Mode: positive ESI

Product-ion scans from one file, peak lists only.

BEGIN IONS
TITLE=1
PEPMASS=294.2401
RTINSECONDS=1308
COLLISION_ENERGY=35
126.0516 572
171.1373 68
228.2681 593
229.2717 51
231.0100 47
268.2609 999
269.2645 66
277.2008 690
278.2044 58
294.2404 126
END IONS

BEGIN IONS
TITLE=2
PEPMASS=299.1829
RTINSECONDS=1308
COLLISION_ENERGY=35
106.0651 84
155.0677 63
198.1147 43
212.1304 47
225.1021 75
226.1101 144
238.1226 62
239.1178 198
240.1256 231
251.0160 391
253.1329 49
253.1949 45
254.1175 115
255.1489 155
257.1285 170
271.1439 999
272.1473 121
276.8968 53
280.2351 81
280.2630 45
281.1284 87
281.1901 56
282.1124 153
282.1335 103
283.1749 375
284.1154 290
285.1209 54
291.1233 265
END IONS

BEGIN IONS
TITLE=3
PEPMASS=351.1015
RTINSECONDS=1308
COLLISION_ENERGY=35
236.2366 103
310.0744 62
328.0853 999
329.0884 89
346.0959 769
347.0993 72
351.1014 114
END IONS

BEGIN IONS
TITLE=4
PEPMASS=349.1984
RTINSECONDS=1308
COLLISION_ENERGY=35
205.1197 70
223.0939 550
251.1255 124
263.1616 264
279.1201 999
280.1235 67
331.1889 72
END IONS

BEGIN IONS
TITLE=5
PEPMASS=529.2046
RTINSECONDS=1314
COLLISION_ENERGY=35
307.1665 179
353.1721 999
353.2656 138
353.3020 41
354.1753 148
483.1984 65
END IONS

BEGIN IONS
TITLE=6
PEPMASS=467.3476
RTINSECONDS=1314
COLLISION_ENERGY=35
184.0725 263
299.1386 50
343.1645 133
344.1721 131
420.1954 41
421.2046 83
432.3100 114
448.2810 88
450.1721 127
450.3207 999
452.1875 47
END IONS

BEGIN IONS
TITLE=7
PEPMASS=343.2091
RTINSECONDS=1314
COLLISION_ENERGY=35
120.0808 43
136.0757 439
162.0913 67
164.0706 999
165.0739 65
173.0784 54
180.1018 848
181.1053 57
199.0940 321
211.1227 119
215.1432 71
217.1050 44
225.1384 268
226.1424 50
227.1429 57
245.1524 41
255.2313 142
270.1355 43
271.1440 136
282.2788 158
283.1439 274
284.1514 189
285.1594 556
299.1758 72
313.2162 65
314.9087 71
325.1090 44
325.1537 109
325.1796 64
325.2168 403
325.3207 167
326.2188 47
327.2009 916
328.1436 145
329.1515 60
343.2097 161
END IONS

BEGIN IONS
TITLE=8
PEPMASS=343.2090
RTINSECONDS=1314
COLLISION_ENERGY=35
136.0756 45
164.0705 47
173.0784 157
199.0941 999
217.1045 120
283.2631 41
296.2006 54
297.1234 40
307.2059 64
324.2034 87
325.1796 51
325.2171 333
326.2190 52
327.2011 848
343.2092 282
END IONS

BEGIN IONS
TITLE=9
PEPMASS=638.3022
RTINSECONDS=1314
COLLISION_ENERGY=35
345.1541 84
431.1911 73
449.2018 46
514.4594 999
515.4627 92
517.2278 72
535.2386 170
603.2646 81
621.2752 284
622.2789 41
END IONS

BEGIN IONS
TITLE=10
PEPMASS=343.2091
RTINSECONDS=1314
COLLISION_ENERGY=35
173.0786 69
199.0941 458
217.1047 46
282.2791 190
283.2633 432
284.2666 96
297.1848 85
297.2213 52
307.2058 187
324.2032 87
325.1800 83
325.2163 999
326.2194 182
327.2012 557
343.2089 278
END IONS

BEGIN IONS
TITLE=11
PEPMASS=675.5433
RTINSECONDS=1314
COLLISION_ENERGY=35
439.2360 153
447.2400 79
465.2509 65
478.2901 92
481.2468 158
499.2568 999
499.3375 41
500.2634 236
500.4298 47
518.2799 40
520.2987 104
616.2903 80
657.2777 273
657.5323 597
658.1477 164
658.2904 195
658.5361 149
END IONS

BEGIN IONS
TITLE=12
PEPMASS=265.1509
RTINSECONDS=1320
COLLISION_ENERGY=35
109.1004 183
123.1161 156
135.0021 204
135.1162 160
137.0049 333
147.1162 353
149.1321 151
155.0848 253
156.0650 835
157.1005 245
161.1318 165
169.1006 349
171.1162 201
173.1317 205
180.0473 920
183.1161 296
189.1272 822
190.1305 170
191.1425 828
195.1168 405
205.1583 208
209.1320 771
219.1741 170
223.1478 576
223.1689 156
229.1222 189
237.1633 240
241.9198 242
247.0962 161
247.1113 162
247.1324 592
247.1691 999
247.2054 329
247.2421 186
254.1444 787
265.1510 428
END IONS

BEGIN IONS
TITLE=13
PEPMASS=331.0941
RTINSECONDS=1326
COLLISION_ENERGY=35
185.0208 85
273.0520 999
274.0553 112
295.2258 54
313.1791 41
313.2728 202
END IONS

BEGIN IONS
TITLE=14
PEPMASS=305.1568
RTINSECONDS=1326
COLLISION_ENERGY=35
187.1476 91
211.1477 247
212.1511 74
213.1633 69
229.1582 999
230.1616 264
231.1739 334
287.1266 43
287.1642 42
287.2002 74
305.1572 50
END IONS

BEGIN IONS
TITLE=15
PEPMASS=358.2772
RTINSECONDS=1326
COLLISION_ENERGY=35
193.0972 43
211.1304 59
296.2948 70
312.1707 61
330.1592 50
341.2105 78
341.2505 999
342.2540 150
343.1313 76
END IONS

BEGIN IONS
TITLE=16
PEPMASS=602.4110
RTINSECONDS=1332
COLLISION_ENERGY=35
171.1377 116
184.0731 120
269.1281 90
315.1314 94
333.1585 51
408.2181 63
426.2292 111
478.3290 452
479.3322 79
566.3222 47
568.3396 54
584.2512 45
584.3315 186
585.1273 59
585.3387 49
585.3838 999
586.3882 130
END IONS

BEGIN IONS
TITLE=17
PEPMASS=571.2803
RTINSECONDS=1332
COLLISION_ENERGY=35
184.0711 339
201.0523 87
227.1983 92
286.1421 999
287.1455 72
366.1118 43
371.2263 267
377.3011 60
393.2963 56
394.2939 236
395.2754 392
395.3121 270
396.2797 46
408.1232 69
452.2451 42
511.2941 72
529.3036 42
552.1890 275
552.3432 148
553.1938 321
553.3491 62
553.3938 202
553.4351 61
554.2034 54
554.3464 41
554.3986 68
561.9070 240
562.4081 168
END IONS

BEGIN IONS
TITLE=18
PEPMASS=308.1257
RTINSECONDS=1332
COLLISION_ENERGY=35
95.0854 27
109.1009 39
129.0731 104
147.1167 24
149.1322 32
171.1199 108
173.1533 36
176.1100 82
193.0605 37
195.0994 29
199.1479 39
201.1639 34
213.1636 34
215.1793 37
218.1570 67
227.1792 29
237.1096 39
251.1252 24
261.1851 26
263.1993 29
271.2052 25
273.1848 37
281.1422 71
284.0791 34
286.0749 25
289.1425 33
289.1792 143
289.1953 65
289.2155 193
289.2523 107
290.1816 28
290.2151 34
290.2552 27
291.1585 25
291.1950 136
308.1255 999
END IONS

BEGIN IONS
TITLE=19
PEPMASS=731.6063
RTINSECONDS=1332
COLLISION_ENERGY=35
248.1239 52
329.1814 45
344.1565 45
352.2705 60
366.1390 55
370.2812 115
457.2405 139
467.2964 130
475.2486 129
484.3233 151
547.3314 56
550.3339 70
555.3498 57
567.3607 183
568.3483 114
585.3725 503
586.3739 71
603.3438 521
604.3463 113
654.5232 57
666.8379 84
667.3399 63
678.3925 45
683.3665 49
696.4022 115
697.3940 56
713.3399 51
713.4319 640
713.5945 999
714.3039 62
714.4154 750
714.5965 362
715.4156 156
END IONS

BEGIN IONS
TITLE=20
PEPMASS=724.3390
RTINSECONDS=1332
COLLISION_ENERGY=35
241.1069 120
259.1175 175
277.1279 63
327.1442 75
345.1542 632
346.1576 48
363.1645 273
431.1909 818
432.1947 71
449.2012 279
517.2275 677
518.2316 83
535.2389 440
536.2423 70
549.3412 63
599.4970 368
600.5030 135
603.2648 623
604.2687 95
621.2752 905
622.2782 124
664.4674 171
665.4127 60
665.4732 69
688.4549 56
689.3015 424
706.4824 430
707.3119 999
707.4851 89
708.3161 150
END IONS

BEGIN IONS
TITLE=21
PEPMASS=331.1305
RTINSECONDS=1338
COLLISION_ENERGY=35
175.0154 892
176.0188 579
177.0199 58
181.0260 47
227.0468 54
228.0503 102
231.0781 154
232.0814 284
240.2686 790
241.2720 77
275.0679 357
276.0712 999
277.0728 107
287.2004 397
315.1943 112
315.2318 129
END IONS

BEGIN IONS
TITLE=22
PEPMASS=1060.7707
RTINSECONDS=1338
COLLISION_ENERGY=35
377.1666 116
470.4169 245
514.4434 294
531.2165 97
553.1988 483
558.4695 715
559.4726 49
602.4959 447
646.5223 512
647.5245 41
690.5485 596
691.5522 53
734.5751 583
735.5799 46
778.6014 580
779.6042 66
822.6278 999
823.6293 89
866.6539 486
867.6573 41
910.6806 426
911.6845 45
1060.7706 632
END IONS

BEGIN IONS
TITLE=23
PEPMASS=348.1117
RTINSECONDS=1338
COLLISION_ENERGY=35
281.1058 58
307.0844 85
325.0955 999
326.0990 98
329.2090 202
330.2120 59
331.1161 57
343.1061 973
344.1095 95
348.1115 160
END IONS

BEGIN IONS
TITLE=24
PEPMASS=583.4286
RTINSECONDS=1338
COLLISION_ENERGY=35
297.1217 115
345.7777 61
367.7915 90
389.8043 70
411.8171 60
433.8307 49
524.2366 51
530.8887 61
531.3908 41
539.2612 49
552.9023 62
553.4046 50
565.2392 50
565.3121 47
566.2272 78
574.9149 999
575.4166 251
END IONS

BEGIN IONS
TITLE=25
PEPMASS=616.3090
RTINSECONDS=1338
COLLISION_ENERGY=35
184.0728 999
222.0886 116
256.0939 72
291.2320 73
299.1125 600
299.1387 61
312.1202 355
326.1361 56
335.2191 157
337.2347 144
339.2492 110
354.1672 62
368.1830 53
382.1988 89
383.2065 263
394.1980 182
410.1928 218
411.2006 74
412.2089 449
428.2039 153
439.3174 56
454.2198 156
500.2250 225
516.2210 66
557.2842 109
572.1831 111
573.1773 91
575.2170 183
583.2494 115
597.3346 80
597.4517 186
598.2383 241
598.2978 61
598.4520 66
599.2471 183
599.4325 150
END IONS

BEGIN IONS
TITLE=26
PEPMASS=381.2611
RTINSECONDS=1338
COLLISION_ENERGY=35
205.1223 999
206.1255 102
282.2791 57
358.1209 52
359.1344 77
363.1432 102
363.2510 97
363.2867 69
END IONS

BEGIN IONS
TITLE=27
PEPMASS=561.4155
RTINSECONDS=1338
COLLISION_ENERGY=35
345.7783 54
367.7916 69
389.8043 69
411.8175 52
435.7346 51
508.8754 45
517.1024 163
530.8892 45
543.2550 144
543.3904 117
544.3919 72
552.9019 999
553.4035 352
END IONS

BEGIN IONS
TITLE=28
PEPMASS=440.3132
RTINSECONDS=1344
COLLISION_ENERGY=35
155.0100 46
165.0906 46
184.0731 715
198.1120 53
227.0651 47
254.1748 498
255.1782 41
268.2136 45
269.2264 198
277.2160 82
278.2193 60
285.2208 50
286.2243 109
287.2369 395
291.2318 45
315.1799 999
326.1960 328
327.1992 67
353.2298 44
363.2291 46
381.2388 49
381.2612 56
394.1593 131
395.1599 52
396.2681 187
397.1957 110
421.3461 58
422.1984 65
422.2331 70
422.2637 59
423.2131 49
423.3248 126
423.3596 57
END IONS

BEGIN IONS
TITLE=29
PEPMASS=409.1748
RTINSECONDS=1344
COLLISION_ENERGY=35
184.0731 999
185.0768 57
203.0077 101
253.0598 41
278.2195 56
309.1222 163
319.1516 67
319.2242 64
341.1785 61
349.1603 101
353.1123 143
363.1395 99
363.3012 101
364.3207 58
365.1701 158
365.1941 45
369.1581 71
369.1944 134
373.1993 54
379.1642 62
387.2051 685
390.2681 92
390.3014 48
391.1554 71
391.2115 114
391.2469 144
391.2816 91
392.1840 92
392.2446 78
392.3156 258
405.2151 49
409.1729 138
END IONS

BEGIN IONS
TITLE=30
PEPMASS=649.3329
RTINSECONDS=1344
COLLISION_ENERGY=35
219.1326 999
220.1362 40
387.2155 63
431.2057 47
448.2322 117
473.3225 58
605.3425 786
606.3458 133
631.4425 179
632.4461 82
END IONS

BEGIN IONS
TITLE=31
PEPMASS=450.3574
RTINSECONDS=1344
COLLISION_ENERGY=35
159.1163 52
173.1320 86
184.0730 436
187.1477 91
201.1631 46
267.1581 51
271.2416 84
274.1435 66
279.1582 79
293.1738 130
297.1229 173
307.1898 148
307.2626 71
309.2419 100
312.1200 83
321.2052 108
326.1357 49
328.1421 55
335.2206 74
391.2475 55
391.2837 390
392.2878 50
406.2127 300
407.2161 136
408.2142 73
414.2999 68
422.2056 78
424.2519 110
432.1896 49
432.2499 221
432.3147 75
433.2548 101
433.2939 98
434.1679 278
435.1801 999
436.1860 335
END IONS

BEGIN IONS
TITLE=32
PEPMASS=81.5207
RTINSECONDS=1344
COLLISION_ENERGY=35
56.9649 234
70.0127 436
79.0180 999
END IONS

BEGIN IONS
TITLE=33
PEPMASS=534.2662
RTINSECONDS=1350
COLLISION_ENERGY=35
306.2426 89
459.2342 999
460.2375 128
516.1368 195
516.3627 70
END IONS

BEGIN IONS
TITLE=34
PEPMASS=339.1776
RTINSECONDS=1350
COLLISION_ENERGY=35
117.0898 94
135.1156 47
169.0462 853
171.1370 999
172.1403 50
184.0724 99
211.1297 128
211.1474 40
223.0934 447
247.2414 43
265.2522 61
280.1959 54
283.1688 724
284.1720 45
321.1848 77
321.2057 47
321.2585 376
322.1413 55
323.1695 58
END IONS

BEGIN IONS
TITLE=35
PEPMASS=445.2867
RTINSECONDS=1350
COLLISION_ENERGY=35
184.0734 999
206.0553 46
334.1023 49
341.3050 95
366.2024 64
386.1461 72
387.1551 80
387.2505 461
390.1651 43
END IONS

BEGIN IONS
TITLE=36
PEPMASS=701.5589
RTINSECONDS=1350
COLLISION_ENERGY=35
227.1977 73
337.2715 108
338.2756 50
349.3055 333
350.3089 59
364.2592 249
365.2625 117
503.3048 151
516.1906 41
517.1984 101
519.3292 49
525.3386 999
526.2555 71
526.3419 238
559.3822 42
561.1888 110
570.2372 68
573.3981 49
586.2694 72
589.1834 227
596.2530 43
614.2650 68
639.2655 56
642.3872 102
643.3189 98
658.2542 460
679.2988 170
683.5485 552
684.4050 53
684.5512 114
END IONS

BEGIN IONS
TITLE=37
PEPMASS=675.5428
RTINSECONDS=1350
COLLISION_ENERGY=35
339.1173 61
339.1621 43
357.1732 999
358.1766 140
363.1904 72
375.1839 426
376.1873 58
381.2011 174
382.2043 42
398.1997 71
639.2522 105
657.2622 160
657.3830 168
657.4763 71
657.5322 396
658.4036 232
658.4789 84
658.5360 90
END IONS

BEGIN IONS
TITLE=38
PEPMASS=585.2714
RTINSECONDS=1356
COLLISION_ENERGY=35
238.1099 176
239.1174 53
253.1332 999
254.1401 192
299.1390 87
343.1290 48
344.1322 56
345.1441 820
346.1475 91
527.2746 120
566.3179 69
567.3203 40
568.2403 64
569.2350 68
END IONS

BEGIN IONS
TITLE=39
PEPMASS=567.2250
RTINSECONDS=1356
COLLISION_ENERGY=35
300.9999 204
357.0262 126
431.2321 999
432.2351 121
481.1877 45
483.2035 515
484.2069 58
508.1513 213
521.2193 209
522.2260 121
539.2298 70
END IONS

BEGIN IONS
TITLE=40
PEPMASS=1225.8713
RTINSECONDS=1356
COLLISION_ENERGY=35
450.2979 44
468.3087 237
758.5703 999
759.5724 244
772.5858 41
861.6697 138
862.6739 42
END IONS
